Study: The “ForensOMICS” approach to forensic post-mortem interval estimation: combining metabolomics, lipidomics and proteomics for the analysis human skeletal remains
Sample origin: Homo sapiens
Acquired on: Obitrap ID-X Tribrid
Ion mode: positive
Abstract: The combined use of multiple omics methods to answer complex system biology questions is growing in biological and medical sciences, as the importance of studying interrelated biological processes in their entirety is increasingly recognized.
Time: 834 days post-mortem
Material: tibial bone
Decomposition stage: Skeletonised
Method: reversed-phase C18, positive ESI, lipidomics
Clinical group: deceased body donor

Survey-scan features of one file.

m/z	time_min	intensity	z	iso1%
955.8396	12.19	3.8e5	-	-
443.3371	12.19	3.0e5	-	-
859.1036	12.19	2.6e5	-	-
466.4109	12.20	5.3e5	-	-
810.8427	12.20	5.2e5	1	55
510.4369	12.20	4.3e5	-	-
554.4629	12.20	2.4e5	-	-
890.8080	12.21	1.1e6	-	-
690.9969	12.21	2.7e5	-	-
866.7285	12.22	5.2e5	1	33
612.4277	12.22	2.4e5	3	107
865.7252	12.25	9.7e5	-	-
950.8170	12.25	8.5e5	1	66
954.8371	12.25	7.4e5	-	-
682.9995	12.25	4.7e5	-	-
978.8474	12.25	4.3e5	1	76
891.7409	12.26	4.2e5	-	-
787.6392	12.28	3.1e5	1	53
929.7567	12.28	3.3e5	-	-
590.5663	12.31	5.6e5	1	43
912.8008	12.31	2.7e5	-	-
930.7599	12.31	2.4e5	-	-
903.7408	12.32	5.3e5	1	61
776.6346	12.32	2.8e5	1	57
940.8295	12.33	2.3e5	1	77
875.7474	12.34	2.3e5	-	-
804.6053	12.38	2.5e5	-	-
869.6992	12.40	6.8e5	1	42
841.8479	12.41	2.7e5	-	-
844.5876	12.42	3.8e5	-	-
801.6954	12.42	3.5e5	1	54
549.4886	12.42	3.4e5	-	-
891.8191	12.43	6.7e5	-	-
1052.7676	12.44	6.2e5	1	55
730.5834	12.44	3.9e5	-	-
735.0243	12.44	3.2e5	-	-
855.7782	12.44	2.8e5	-	-
947.7279	12.45	3.0e5	-	-
624.9582	12.45	2.4e5	-	-
895.7146	12.45	1.0e6	-	-
1008.7401	12.45	5.5e5	-	-
1096.7931	12.45	5.5e5	1	60
771.0520	12.45	4.1e5	-	-
945.8573	12.45	4.0e5	1	81
968.1657	12.45	3.7e5	-	-
601.5194	12.45	3.6e5	-	-
932.8477	12.45	3.4e5	-	-
760.5797	12.45	3.2e5	-	-
577.5190	12.45	3.1e5	-	-
882.7514	12.45	2.8e5	-	-
604.5827	12.45	2.5e5	-	-
924.6398	12.45	2.5e5	-	-
992.7462	12.46	8.9e5	1	56
875.6884	12.46	8.7e5	-	-
1080.7976	12.46	8.4e5	-	-
942.8473	12.46	8.2e5	1	66
879.6112	12.46	8.2e5	-	-
1168.8500	12.46	8.1e5	1	75
1124.8241	12.46	7.2e5	1	85
924.1413	12.46	6.6e5	-	-
1037.7767	12.46	5.7e5	-	-
949.7247	12.46	5.3e5	-	-
660.9868	12.46	5.1e5	-	-
866.0992	12.46	4.8e5	2	52
788.6096	12.46	4.7e5	-	-
749.0394	12.46	4.6e5	-	-
902.6291	12.46	4.6e5	-	-
760.5413	12.46	4.3e5	-	-
728.5886	12.46	4.3e5	-	-
1184.8441	12.46	4.3e5	1	76
946.1549	12.46	4.0e5	-	-
951.8137	12.46	3.8e5	-	-
965.7168	12.46	3.6e5	-	-
629.4680	12.46	3.4e5	-	-
897.7201	12.46	3.4e5	-	-
713.0097	12.46	2.8e5	-	-
651.1214	12.46	2.7e5	-	-
1141.8207	12.46	2.6e5	-	-
508.4573	12.46	2.6e5	-	-
941.8298	12.46	2.5e5	-	-
837.0937	12.46	2.3e5	-	-
957.8658	12.47	3.1e5	-	-
575.5037	12.47	2.8e5	-	-
859.1068	12.49	2.4e5	-	-
378.3311	12.49	2.3e5	-	-
756.5356	12.50	6.7e5	-	-
964.7145	12.50	6.3e5	-	-
705.0135	12.50	5.5e5	-	-
915.8141	12.50	5.2e5	-	-
956.8611	12.50	4.3e5	-	-
558.4179	12.50	4.0e5	-	-
367.3370	12.50	3.9e5	-	-
636.7814	12.50	3.5e5	-	-
793.0661	12.50	3.4e5	-	-
554.3938	12.50	2.7e5	-	-
673.4944	12.50	2.7e5	-	-
906.8830	12.50	2.3e5	-	-
896.7189	12.51	8.6e5	-	-
921.7309	12.51	5.4e5	-	-
900.9061	12.51	5.4e5	-	-
1121.0391	12.51	5.4e5	1	51
923.6373	12.51	5.1e5	-	-
621.7708	12.51	4.2e5	-	-
612.4290	12.51	3.2e5	-	-
937.6966	12.51	2.7e5	-	-
1097.9670	12.51	2.4e5	-	-
1093.0107	12.51	9.0e5	1	70
752.6919	12.53	3.6e5	1	73
646.6291	12.55	5.1e5	1	48
922.7330	12.55	4.3e5	-	-
1077.8820	12.55	2.2e5	1	73
548.3936	12.58	7.2e5	-	-
568.4017	12.58	3.9e5	-	-
578.4140	12.58	3.5e5	-	-
492.3646	12.58	3.3e5	-	-
448.3385	12.58	2.7e5	-	-
598.4526	12.58	2.4e5	-	-
730.5323	12.58	2.3e5	-	-
666.1319	12.59	2.3e5	-	-
1119.0258	12.60	3.4e5	1	85
1147.0541	12.60	3.3e5	1	50
1145.0408	12.61	3.1e5	1	87
604.5821	12.61	6.5e5	1	39
598.0860	12.61	2.5e5	-	-
981.8672	12.63	2.3e5	-	-
954.8458	12.65	1.0e6	1	69
931.7723	12.65	2.5e5	-	-
841.7249	12.66	7.7e5	-	-
953.8353	12.66	6.3e5	-	-
893.8272	12.66	3.7e5	-	-
883.7148	12.66	2.9e5	1	71
932.7759	12.66	2.4e5	-	-
815.7101	12.67	3.0e5	1	57
952.8325	12.68	9.3e5	-	-
980.8634	12.68	3.7e5	-	-
893.7564	12.69	9.6e5	1	66
624.4560	12.69	6.2e5	-	-
842.7287	12.69	4.9e5	1	37
690.6187	12.69	3.7e5	1	47
583.0759	12.69	3.0e5	3	92
757.0361	12.69	2.9e5	-	-
886.8591	12.69	2.8e5	-	-
480.3900	12.69	2.3e5	-	-
1053.7697	12.70	2.5e5	-	-
942.8479	12.70	5.2e5	-	-
618.5973	12.70	2.3e5	1	56
524.7092	12.72	2.8e5	-	-
932.8276	12.73	4.0e5	1	80
920.9003	12.73	2.3e5	-	-
904.7956	12.74	5.9e5	1	70
466.4108	12.74	4.7e5	-	-
510.4369	12.74	3.5e5	-	-
464.3741	12.76	5.6e5	1	47
665.7973	12.76	2.7e5	-	-
902.1270	12.76	6.5e5	-	-
876.7514	12.76	4.3e5	-	-
709.5152	12.76	3.8e5	-	-
520.3333	12.76	2.4e5	-	-
717.5561	12.76	2.2e5	-	-
586.4512	12.76	2.2e5	-	-
875.7473	12.77	4.2e5	-	-
548.5040	12.80	4.6e5	-	-
593.0887	12.80	3.2e5	-	-
580.4295	12.81	3.7e5	-	-
592.4196	12.82	8.0e5	-	-
563.4035	12.82	5.8e5	-	-
607.7641	12.82	4.9e5	-	-
524.3752	12.82	4.0e5	-	-
554.0594	12.82	3.9e5	-	-
612.7612	12.82	3.0e5	-	-
627.4366	12.82	2.5e5	-	-
735.0228	12.82	2.4e5	-	-
597.7516	12.85	2.8e5	-	-
749.0378	12.86	5.6e5	-	-
771.0523	12.86	5.0e5	-	-
668.9846	12.86	3.3e5	-	-
804.5677	12.86	2.2e5	-	-
944.8622	12.87	1.1e6	-	-
897.7302	12.87	9.4e5	1	82
727.0256	12.87	5.5e5	-	-
920.8533	12.87	5.5e5	-	-
1037.7728	12.87	5.0e5	-	-
865.5954	12.87	5.0e5	-	-
924.1378	12.87	4.5e5	-	-
959.8819	12.87	4.4e5	-	-
947.8731	12.87	3.6e5	-	-
887.6080	12.87	3.6e5	-	-
939.7121	12.87	2.7e5	-	-
843.5825	12.88	8.2e5	2	84
577.5198	12.88	7.2e5	-	-
903.9250	12.88	7.1e5	-	-
821.5701	12.88	7.1e5	1	55
869.5186	12.88	6.4e5	-	-
1175.0856	12.88	5.9e5	-	-
902.1256	12.88	5.8e5	2	58
570.4213	12.88	5.7e5	-	-
1008.7397	12.88	5.6e5	-	-
800.5622	12.88	5.4e5	-	-
578.5233	12.88	5.0e5	-	-
622.4398	12.88	4.8e5	-	-
